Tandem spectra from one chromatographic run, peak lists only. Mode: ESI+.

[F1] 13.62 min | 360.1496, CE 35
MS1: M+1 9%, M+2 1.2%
{126.9734 [4], 162.9102 [4], 180.0151 [5], 198.1219 [7], 273.0542 [3], 288.9445 [16], 306.9268 [11], 324.7982 [100], 342.2386 [14], 342.8603 [75]}

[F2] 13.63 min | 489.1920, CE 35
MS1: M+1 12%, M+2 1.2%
{243.1664 [80], 262.8937 [80], 359.3050 [100], 360.3857 [60], 444.4359 [80], 470.3013 [87]}

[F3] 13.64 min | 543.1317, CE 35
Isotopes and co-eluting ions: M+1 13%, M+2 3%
{363.1863 [29], 370.9923 [6], 381.1671 [100]}

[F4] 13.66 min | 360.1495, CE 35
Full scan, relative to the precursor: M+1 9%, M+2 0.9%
{144.9359 [4], 162.9994 [4], 179.9470 [4], 198.0511 [5], 276.1761 [4], 288.9019 [15], 306.7516 [13], 324.2708 [13], 324.9349 [98], 342.7404 [100]}

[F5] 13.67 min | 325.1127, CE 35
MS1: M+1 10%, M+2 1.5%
{144.9679 [5], 162.9008 [8], 212.0938 [3], 258.9082 [4], 268.1481 [100], 269.0949 [18], 270.9434 [8], 289.0160 [20], 307.0791 [4]}

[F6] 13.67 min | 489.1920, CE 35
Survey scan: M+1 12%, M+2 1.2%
{147.1108 [79], 326.9720 [78], 373.2283 [100], 378.2400 [47], 418.0685 [84], 457.1918 [52]}

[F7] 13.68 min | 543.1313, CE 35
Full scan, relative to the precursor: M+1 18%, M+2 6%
{363.1458 [34], 370.7443 [8], 371.7378 [3], 381.0827 [100]}

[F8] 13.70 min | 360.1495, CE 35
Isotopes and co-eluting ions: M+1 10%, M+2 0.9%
{162.8839 [3], 198.0686 [5], 276.8240 [5], 288.9688 [11], 306.7578 [10], 324.8204 [100], 342.3252 [18], 342.9677 [67]}

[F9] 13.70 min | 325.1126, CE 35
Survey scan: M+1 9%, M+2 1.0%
{144.9773 [3], 162.8816 [7], 212.0369 [3], 268.1378 [100], 269.2201 [19], 271.0267 [5], 288.8779 [17]}

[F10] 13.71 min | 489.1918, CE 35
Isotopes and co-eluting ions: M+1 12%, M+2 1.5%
{373.3979 [39], 374.4860 [100], 402.1948 [89], 471.5044 [42]}

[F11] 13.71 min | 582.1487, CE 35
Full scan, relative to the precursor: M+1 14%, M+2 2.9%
{204.0516 [5], 222.9390 [5], 240.0889 [100]}

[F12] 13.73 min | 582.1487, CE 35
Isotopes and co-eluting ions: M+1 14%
{222.9344 [6], 239.9664 [100]}

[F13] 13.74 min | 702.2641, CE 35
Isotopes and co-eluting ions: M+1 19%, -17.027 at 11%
{258.0413 [75], 354.1700 [60], 485.2672 [70], 520.9379 [60], 545.8695 [54], 548.0886 [70], 554.7348 [100]}

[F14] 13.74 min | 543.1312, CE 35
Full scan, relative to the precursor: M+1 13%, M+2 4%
{363.1637 [30], 371.0356 [3], 381.1492 [100]}

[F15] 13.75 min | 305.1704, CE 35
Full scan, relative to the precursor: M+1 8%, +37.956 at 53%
{130.0398 [48], 153.9905 [3], 189.1538 [80], 200.0859 [19], 228.0147 [7], 231.1424 [35], 246.1598 [17], 259.1866 [100], 286.2173 [6], 287.1981 [19]}

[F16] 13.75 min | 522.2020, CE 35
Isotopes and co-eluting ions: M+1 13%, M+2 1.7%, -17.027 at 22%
{270.6920 [42], 271.4726 [35], 324.6470 [62], 331.4205 [35], 342.0945 [36], 451.3863 [58], 504.3905 [100]}

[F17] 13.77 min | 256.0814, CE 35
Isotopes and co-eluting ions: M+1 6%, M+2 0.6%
{123.9115 [100]}

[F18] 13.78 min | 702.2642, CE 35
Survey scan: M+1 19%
{354.3542 [59], 467.5309 [66], 539.8330 [81], 601.5964 [100]}

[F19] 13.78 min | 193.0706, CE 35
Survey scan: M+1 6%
{86.9232 [5], 128.9829 [14], 146.9749 [100], 156.9454 [4], 164.8557 [10], 175.0296 [11]}

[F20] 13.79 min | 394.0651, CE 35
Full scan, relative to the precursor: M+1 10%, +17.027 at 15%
{316.0948 [4], 359.9667 [100], 361.1419 [25]}

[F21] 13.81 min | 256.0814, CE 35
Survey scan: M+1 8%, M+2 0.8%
{123.9138 [100]}

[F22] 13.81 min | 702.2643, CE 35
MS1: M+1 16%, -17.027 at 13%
{360.0991 [75], 481.7977 [49], 491.1027 [49], 494.3055 [55], 496.0293 [75], 498.1237 [85], 522.0574 [69], 530.7050 [85], 580.3782 [100], 685.0884 [65]}

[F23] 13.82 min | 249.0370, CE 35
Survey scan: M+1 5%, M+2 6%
{101.9472 [3], 119.9118 [27], 189.0114 [3], 202.0155 [3], 203.0574 [4], 230.1842 [20], 231.0338 [100], 232.0840 [21]}

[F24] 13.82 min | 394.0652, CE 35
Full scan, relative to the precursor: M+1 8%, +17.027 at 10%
{316.0744 [8], 360.0280 [100], 361.1943 [29], 375.2729 [6]}

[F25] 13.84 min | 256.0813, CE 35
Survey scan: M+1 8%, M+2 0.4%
{123.8693 [100]}

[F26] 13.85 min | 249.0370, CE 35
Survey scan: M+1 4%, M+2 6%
{119.9752 [14], 147.9572 [13], 189.2083 [6], 202.2407 [6], 204.0939 [5], 207.0755 [4], 212.0906 [23], 230.1159 [37], 231.1362 [100], 232.0667 [56], 239.8976 [4]}

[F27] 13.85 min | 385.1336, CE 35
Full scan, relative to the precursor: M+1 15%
{137.9924 [29], 156.1462 [14], 175.0244 [21], 204.0089 [71], 205.0515 [33], 222.0928 [27], 252.2325 [70], 253.2367 [82], 272.2258 [15], 297.3306 [16], 320.8897 [38], 339.1113 [16], 349.1385 [25], 367.2184 [100]}

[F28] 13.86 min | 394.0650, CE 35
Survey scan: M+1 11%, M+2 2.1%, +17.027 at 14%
{229.1685 [4], 316.1404 [3], 357.2376 [3], 359.9690 [100], 361.2231 [28], 375.1552 [10], 376.1906 [14]}

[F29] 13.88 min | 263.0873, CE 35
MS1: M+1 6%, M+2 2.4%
{217.0384 [4], 227.0591 [11], 228.0956 [25], 245.0434 [100], 245.9910 [28]}

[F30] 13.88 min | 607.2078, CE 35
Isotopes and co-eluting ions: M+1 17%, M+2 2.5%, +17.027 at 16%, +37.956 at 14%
{233.1126 [7], 246.2144 [4], 263.0849 [28], 284.8902 [13], 325.2879 [6], 400.3456 [6], 438.3999 [6], 445.5338 [4], 457.0037 [11], 460.3072 [8], 474.6871 [7], 501.4783 [9], 588.0487 [5], 589.0765 [100]}

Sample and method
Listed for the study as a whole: Petroselinum crispum, blank sample
MS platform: LTQ-FT (Thermo Fisher Scientific)
Sample: organism: Petroselinum crispum; treatment: cultivation shelf grown, 34S labeled; cultivar: Paramount
Dataset: LC-MS analysis of parsley
Repository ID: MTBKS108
